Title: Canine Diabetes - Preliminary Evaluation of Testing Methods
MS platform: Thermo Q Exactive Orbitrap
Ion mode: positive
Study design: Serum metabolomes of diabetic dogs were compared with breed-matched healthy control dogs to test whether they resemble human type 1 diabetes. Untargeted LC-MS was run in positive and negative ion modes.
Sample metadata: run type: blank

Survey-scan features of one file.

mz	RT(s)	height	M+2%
83.0804	990	7.1e4	-
89.5066	990	4.4e5	-
114.5178	990	6.9e4	-
110.9869	990	1.2e5	-
504.3442	990	1.0e5	-
286.9057	990	7.3e4	-
409.7459	991	6.5e4	-
92.0060	991	1.1e5	-
89.0080	991	2.7e5	-
116.5238	991	7.6e4	-
113.0705	991	5.0e5	-
421.2566	991	2.7e5	-
81.0447	991	2.2e5	-
87.0916	991	9.9e4	-
123.0796	991	9.1e4	-
112.0865	991	7.5e4	-
163.0975	991	6.6e4	-
81.5204	992	1.6e5	-
70.9910	992	1.5e5	-
821.5774	992	1.0e5	-
91.0083	992	3.1e5	-
110.9907	992	2.2e5	-
125.5293	992	6.7e4	-
89.0080	992	3.0e5	-
81.5204	992	2.0e5	-
769.5903	993	3.7e5	-
92.0062	993	1.2e5	-
112.0492	993	1.1e5	-
93.5030	993	7.4e4	-
111.0509	993	2.7e5	-
85.0760	993	4.4e5	-
84.0575	993	1.1e5	-
70.9909	994	1.8e5	-
821.5886	994	1.1e5	-
421.7545	994	3.0e5	-
770.5649	994	1.1e5	-
142.5260	994	7.4e4	-
406.2489	994	6.6e4	-
91.0083	995	3.4e5	-
84.0575	995	1.0e5	-
